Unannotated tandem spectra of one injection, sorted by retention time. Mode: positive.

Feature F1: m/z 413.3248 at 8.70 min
DOMINANT (> 70 %) at m/z 413.3244.
MINOR (10–30 %) at m/z 81.0715, 95.0875, 78.0451, 137.0924, 75.9346, 83.0703, 157.0207, 282.1033, 369.2862.

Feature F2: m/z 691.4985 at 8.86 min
DOMINANT (> 70 %) at m/z 691.4993.
MINOR (10–30 %) at m/z 419.2982.
TRACE (≤ 10 %) at m/z 329.1918, 367.2383, 124.0852, 366.2790, 421.2910, 648.3522, 308.2362, 336.2256.

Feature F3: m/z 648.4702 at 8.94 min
DOMINANT (> 70 %) at m/z 648.4746.
MINOR (10–30 %) at m/z 335.2527, 375.2576, 319.2629, 86.1032, 156.1401, 369.2441, 242.0592, 291.1557, 305.2419.

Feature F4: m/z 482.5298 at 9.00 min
DOMINANT (> 70 %) at m/z 482.5286.
MAJOR (30–70 %) at m/z 480.5476, 254.2865.
MINOR (10–30 %) at m/z 258.2784, 282.3099, 114.0363, 94.0763, 145.0981, 240.2687, 227.7480.

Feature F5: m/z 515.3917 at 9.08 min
DOMINANT (> 70 %) at m/z 515.3918.
MINOR (10–30 %) at m/z 257.2446, 174.1290, 216.0092, 113.0683, 172.1621, 159.0823, 239.2325, 405.2886, 189.1659.

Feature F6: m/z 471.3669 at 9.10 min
DOMINANT (> 70 %) at m/z 471.3672.
MINOR (10–30 %) at m/z 425.3026, 121.0177, 275.0799, 147.1214, 450.4988, 204.0640, 137.1344.
TRACE (≤ 10 %) at m/z 123.1128, 165.0517.

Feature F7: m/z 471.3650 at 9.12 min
DOMINANT (> 70 %) at m/z 471.3661.
MINOR (10–30 %) at m/z 469.3508, 469.3013, 172.1258, 188.0470, 256.9213, 282.3241, 231.2506, 137.1345, 130.0972.

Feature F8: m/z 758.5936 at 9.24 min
DOMINANT (> 70 %) at m/z 184.0734.
MINOR (10–30 %) at m/z 117.0934, 315.2938, 391.3104, 389.1911, 185.0797, 661.6212.
TRACE (≤ 10 %) at m/z 360.3122, 407.1687, 115.0727.

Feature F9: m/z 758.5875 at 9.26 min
DOMINANT (> 70 %) at m/z 184.0723.
MINOR (10–30 %) at m/z 177.1114, 417.2847, 431.3106, 133.0874, 312.2629, 184.0346, 275.2023, 347.1642, 615.5408.

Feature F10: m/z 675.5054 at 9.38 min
DOMINANT (> 70 %) at m/z 675.5023.
MINOR (10–30 %) at m/z 321.2069, 350.2643, 336.2402, 347.2919, 387.3173, 349.2354, 155.1756, 224.0082, 333.2362.

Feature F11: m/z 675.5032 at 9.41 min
DOMINANT (> 70 %) at m/z 675.5032.
MINOR (10–30 %) at m/z 335.2135, 403.3153, 422.3774, 398.9203, 473.4060, 224.0115, 134.0930, 409.2571, 175.1461.

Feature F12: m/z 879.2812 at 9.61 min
DOMINANT (> 70 %) at m/z 471.1049.
MAJOR (30–70 %) at m/z 473.1040.
MINOR (10–30 %) at m/z 472.1108, 474.1074.
TRACE (≤ 10 %) at m/z 471.1724, 475.0994, 116.0512, 172.1174, 173.1150, 236.1488.

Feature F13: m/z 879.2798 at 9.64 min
DOMINANT (> 70 %) at m/z 471.1058, 473.1041.
MAJOR (30–70 %) at m/z 472.1071.
MINOR (10–30 %) at m/z 474.1064.
TRACE (≤ 10 %) at m/z 475.1048, 172.1146, 286.0342, 277.1837, 179.0606, 580.5149.

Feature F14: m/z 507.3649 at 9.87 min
DOMINANT (> 70 %) at m/z 507.3630, 381.3272, 256.2628, 492.5486, 254.2832, 101.0746.
MAJOR (30–70 %) at m/z 119.0837, 139.0311, 256.3068, 377.2090.

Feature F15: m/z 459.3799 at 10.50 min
DOMINANT (> 70 %) at m/z 459.3785.
MINOR (10–30 %) at m/z 414.3386, 173.0396, 110.0764, 179.1085, 109.1004, 221.1137, 123.0818, 146.0936, 451.8708.

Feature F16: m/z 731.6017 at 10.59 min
DOMINANT (> 70 %) at m/z 184.0727.
MINOR (10–30 %) at m/z 403.3500, 145.0527, 592.5010, 333.1993, 195.1116, 135.0657, 683.5784, 489.4012, 648.4572.

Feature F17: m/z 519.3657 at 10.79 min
DOMINANT (> 70 %) at m/z 480.5174, 517.4172, 519.3653, 473.3949.
MAJOR (30–70 %) at m/z 351.2536, 311.1361, 101.0735, 139.1132, 270.2813, 321.2365.

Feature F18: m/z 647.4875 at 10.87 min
DOMINANT (> 70 %) at m/z 647.4882.
MAJOR (30–70 %) at m/z 282.2827.
MINOR (10–30 %) at m/z 264.2657, 645.4680, 101.0710, 267.1667, 645.5550, 172.1236, 163.0028, 347.2532.

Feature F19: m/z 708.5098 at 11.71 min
DOMINANT (> 70 %) at m/z 607.3916.
MAJOR (30–70 %) at m/z 184.0735, 551.3261, 663.4474, 495.2617, 664.4595.
MINOR (10–30 %) at m/z 608.3942, 496.2650, 552.3342, 205.0560.

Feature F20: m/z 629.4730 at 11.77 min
DOMINANT (> 70 %) at m/z 629.4739.
MAJOR (30–70 %) at m/z 627.4938, 627.5642.
MINOR (10–30 %) at m/z 592.5300, 318.3434, 313.2932, 385.1366, 417.2119, 216.9713, 352.9797.

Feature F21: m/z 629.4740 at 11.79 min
DOMINANT (> 70 %) at m/z 629.4721.
MINOR (10–30 %) at m/z 627.5055, 627.5184, 189.1630, 342.2840, 465.2483, 223.2051, 471.3220, 124.0902, 224.0344.

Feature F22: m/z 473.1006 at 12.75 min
DOMINANT (> 70 %) at m/z 172.1157.
MAJOR (30–70 %) at m/z 473.0966, 471.1042, 471.4046.
MINOR (10–30 %) at m/z 128.1423, 286.0339, 471.4366, 335.1902, 273.1803, 471.3331.

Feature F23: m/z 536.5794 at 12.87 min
DOMINANT (> 70 %) at m/z 536.5765.
MINOR (10–30 %) at m/z 309.2701, 107.0847, 408.7841, 101.0675, 177.9879, 178.0966, 169.0985, 268.3078, 533.5464.

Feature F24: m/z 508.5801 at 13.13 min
DOMINANT (> 70 %) at m/z 508.5825.
MINOR (10–30 %) at m/z 254.2812, 492.5528, 349.2109.
TRACE (≤ 10 %) at m/z 310.3544, 242.2913, 267.1237, 286.3056, 230.1423, 223.0214.

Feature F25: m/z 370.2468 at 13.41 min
DOMINANT (> 70 %) at m/z 124.0887.
MINOR (10–30 %) at m/z 148.0876, 110.0765, 149.0941, 221.9305, 276.8830, 189.1101, 268.2649, 117.9563, 125.0703.

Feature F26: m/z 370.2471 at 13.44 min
DOMINANT (> 70 %) at m/z 124.0879.
MINOR (10–30 %) at m/z 268.2694, 125.0911, 148.0890, 211.2130, 116.9760, 256.9403, 257.8567.
TRACE (≤ 10 %) at m/z 309.8749, 125.8785.

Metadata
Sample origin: Pseudomonas aeruginosa
Mass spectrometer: maXis
Strain: PAO1
Treatment: no bicarbonate (control)
Study: Bicarbonate and Pseudomonas 3D
Repository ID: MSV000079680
